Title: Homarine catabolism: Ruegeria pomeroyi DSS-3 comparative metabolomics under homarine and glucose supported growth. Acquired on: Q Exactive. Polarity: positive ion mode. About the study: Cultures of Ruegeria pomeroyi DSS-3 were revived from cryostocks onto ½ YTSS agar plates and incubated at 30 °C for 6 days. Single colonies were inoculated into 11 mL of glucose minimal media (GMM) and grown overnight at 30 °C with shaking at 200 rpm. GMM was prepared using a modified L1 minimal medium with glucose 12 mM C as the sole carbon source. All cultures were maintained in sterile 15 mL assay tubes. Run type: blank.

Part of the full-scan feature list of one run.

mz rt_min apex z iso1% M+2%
321.633 8.98 3.8e4 - - -
128.144 8.98 3.6e4 - - -
146.069 8.98 2.9e4 - - -
234.185 8.98 2.8e4 - - -
271.137 9.00 1.4e5 1 12 -
211.113 9.00 5.0e4 - - -
217.088 9.00 4.2e4 - - -
467.147 9.00 2.3e4 - - -
262.126 9.00 2.3e4 - - -
154.044 9.00 2.1e4 - - -
110.060 9.00 1.8e4 - - -
152.082 9.00 1.7e4 - - -
360.181 9.00 1.7e4 - - -
216.089 9.01 1.6e5 2 24 -
102.067 9.01 1.0e5 - - -
174.099 9.01 4.5e4 - - -
263.050 9.01 2.2e4 - - -
111.081 9.01 1.9e4 - - -
134.097 9.01 1.9e4 - - -
138.906 9.01 1.9e4 - - -
289.176 9.03 1.8e4 - - -
330.163 9.04 5.0e4 - - -
172.097 9.04 2.9e4 - - -
231.094 9.04 2.7e4 - - -
333.169 9.04 1.8e4 - - -
80.948 9.06 1.0e5 - - -
334.158 9.06 2.1e4 - - -
371.151 9.06 2.0e4 - - -
258.101 9.06 1.8e4 - - -
199.127 9.06 1.8e4 - - -
190.155 9.06 1.7e4 - - -
343.170 9.07 3.4e4 - - -
233.112 9.07 2.0e4 - - -
247.165 9.07 1.7e4 - - -
278.203 9.07 1.7e4 - - -
680.480 9.07 1.6e4 - - -
115.087 9.11 1.6e4 - - -
391.961 9.12 1.8e4 - - -
218.102 9.12 1.7e4 - - -
106.053 9.14 3.2e4 - - -
133.064 9.14 2.2e4 - - -
150.091 9.14 1.7e4 - - -
188.078 9.15 5.3e4 - - -
157.072 9.15 3.9e4 - - -
146.081 9.15 3.2e4 - - -
155.081 9.15 1.9e4 - - -
199.105 9.19 3.7e4 - - -
114.055 9.20 1.9e4 - - -
192.175 9.20 1.7e4 - - -
349.169 9.23 7.6e4 - - -
462.228 9.23 2.0e4 - - -
181.122 9.23 1.7e4 - - -
101.108 9.25 1.8e4 - - -
174.112 9.25 1.6e4 - - -
213.094 9.27 3.1e4 - - -
229.104 9.28 2.0e4 - - -
93.022 9.30 8.1e4 - - -
169.093 9.30 2.4e4 - - -
97.065 9.33 1.8e4 - - -
97.084 9.36 4.6e4 - - -
142.080 9.36 3.2e4 - - -
361.169 9.38 2.9e4 - - -
198.128 9.38 2.1e4 - - -
117.066 9.39 2.6e4 - - -
152.107 9.39 1.7e4 - - -
179.162 9.39 1.7e4 - - -
76.103 9.41 7.4e4 - - -
201.092 9.41 2.5e4 - - -
124.112 9.41 2.5e4 - - -
122.547 9.41 2.0e4 - - -
75.097 9.41 2.0e4 - - -
550.562 9.41 1.7e4 - - -
95.024 9.42 1.3e5 - - -
120.096 9.42 3.0e4 - - -
733.996 9.42 2.3e4 - - -
320.143 9.42 2.3e4 - - -
215.088 9.42 1.9e4 - - -
216.096 9.42 1.6e4 - - -
100.076 9.44 1.5e5 - - -
152.057 9.44 9.4e4 - - -
390.195 9.44 6.3e4 - - -
128.107 9.44 1.8e4 - - -
157.170 9.46 3.8e4 - - -
242.223 9.46 1.7e4 - - -
284.099 9.47 1.2e5 - - -
556.554 9.47 2.5e4 - - -
555.535 9.47 2.3e4 - - -
725.048 9.47 1.7e4 - - -
98.097 9.47 1.7e4 - - -
73.077 9.49 9.1e4 - - -
192.175 9.49 1.7e4 - - -
168.123 9.49 1.7e4 - - -
718.021 9.50 1.2e5 - - -
230.047 9.50 2.3e4 - - -
184.030 9.50 2.0e4 - - -
222.112 9.52 4.6e4 - - -
341.009 9.52 2.1e4 - - -
869.080 9.52 1.9e4 - - -
504.012 9.53 2.2e4 - - -
739.568 9.55 3.1e4 - - -
